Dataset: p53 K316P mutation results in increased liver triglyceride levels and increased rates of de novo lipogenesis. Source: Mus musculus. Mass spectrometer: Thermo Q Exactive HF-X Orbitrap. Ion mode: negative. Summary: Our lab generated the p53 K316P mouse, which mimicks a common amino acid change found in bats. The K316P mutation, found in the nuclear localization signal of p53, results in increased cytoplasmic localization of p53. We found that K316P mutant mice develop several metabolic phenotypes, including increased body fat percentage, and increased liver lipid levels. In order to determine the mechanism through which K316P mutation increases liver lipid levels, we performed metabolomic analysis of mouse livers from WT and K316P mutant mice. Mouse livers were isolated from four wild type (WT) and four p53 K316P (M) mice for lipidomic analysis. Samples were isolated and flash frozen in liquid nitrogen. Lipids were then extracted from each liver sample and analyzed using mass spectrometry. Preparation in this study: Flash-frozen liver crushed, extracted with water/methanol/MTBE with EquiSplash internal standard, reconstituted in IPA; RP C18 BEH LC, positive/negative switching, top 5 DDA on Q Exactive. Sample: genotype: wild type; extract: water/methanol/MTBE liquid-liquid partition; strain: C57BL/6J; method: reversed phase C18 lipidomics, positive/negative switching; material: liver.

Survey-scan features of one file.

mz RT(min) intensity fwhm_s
864.529 7.03 1.3e5 19
310.178 7.03 8.2e4 12
494.362 7.06 5.9e5 9
449.005 7.06 9.8e4 11
316.984 7.08 1.3e5 22
283.001 7.08 1.1e5 14
361.010 7.08 8.0e4 12
778.504 7.10 2.3e5 10
1365.976 7.10 2.0e5 103
312.172 7.10 1.5e5 54
455.014 7.12 1.3e5 39
308.997 7.12 1.1e5 10
530.987 7.12 8.8e4 11
750.536 7.15 3.6e5 11
862.624 7.15 3.4e5 16
415.001 7.15 1.3e5 33
322.994 7.15 1.2e5 24
818.557 7.17 2.6e5 17
254.986 7.17 1.7e5 26
331.000 7.17 1.1e5 10
507.008 7.17 1.0e5 8
302.206 7.19 2.1e5 33
1201.838 7.19 1.6e5 23
864.542 7.19 1.6e5 11
392.998 7.19 1.1e5 16
218.732 7.22 2.3e5 7
1800.118 7.22 2.1e5 27
1017.449 7.22 2.0e5 10
350.989 7.22 2.0e5 13
373.011 7.22 1.4e5 80
440.999 7.24 1.9e5 43
236.996 7.24 1.7e5 41
332.998 7.24 1.6e5 47
860.567 7.24 1.5e5 16
374.989 7.24 1.4e5 40
292.984 7.24 1.2e5 29
531.027 7.24 1.1e5 17
791.489 7.26 1.4e6 22
964.421 7.26 1.1e6 10
1001.479 7.26 9.4e5 10
923.464 7.26 8.3e5 11
1069.466 7.26 5.8e5 10
950.481 7.26 5.8e5 10
1732.012 7.26 5.7e5 6
1753.992 7.26 4.1e5 7
955.397 7.26 4.0e5 7
954.393 7.26 3.3e5 8
995.462 7.26 2.9e5 8
1018.462 7.26 2.7e5 8
1033.416 7.26 2.6e5 10
1137.452 7.26 2.5e5 7
1063.447 7.26 2.5e5 10
919.425 7.26 2.2e5 10
606.385 7.26 2.2e5 7
408.992 7.26 1.8e5 18
305.023 7.26 1.8e5 88
300.992 7.26 1.7e5 48
314.988 7.26 1.5e5 32
423.008 7.26 1.5e5 31
350.126 7.26 1.1e5 17
218.737 7.29 4.7e5 14
473.283 7.29 2.2e5 11
341.004 7.29 1.6e5 74
842.553 7.29 1.6e5 13
267.144 7.31 1.6e5 39
298.994 7.31 1.3e5 8
417.017 7.31 1.2e5 10
409.138 7.33 2.2e5 8
340.204 7.33 1.4e5 44
279.164 7.33 1.3e5 6
283.265 7.36 4.0e5 11
337.206 7.36 3.2e5 24
1068.618 7.36 2.9e5 8
766.623 7.36 2.3e5 10
794.647 7.36 1.4e5 7
411.135 7.36 1.2e5 6
284.021 7.36 1.1e5 23
1765.951 7.38 1.4e5 15
458.990 7.38 1.1e5 7
767.488 7.41 1.3e6 11
624.426 7.41 5.4e5 10
564.405 7.41 3.4e5 10
467.014 7.41 1.2e5 14
419.033 7.41 1.0e5 12
379.001 7.41 1.0e5 21
490.996 7.43 1.4e5 21
322.993 7.43 1.3e5 17
283.001 7.43 1.1e5 14
555.007 7.43 1.1e5 11
248.996 7.43 1.1e5 8
901.546 7.45 1.5e5 15
669.460 7.45 1.1e5 8
909.491 7.50 6.9e5 11
862.583 7.50 2.5e5 9
977.477 7.50 2.5e5 7
1135.758 7.50 2.1e5 15
940.422 7.50 2.0e5 8
218.734 7.52 3.1e5 10
926.482 7.52 1.9e5 8
864.531 7.52 1.3e5 9
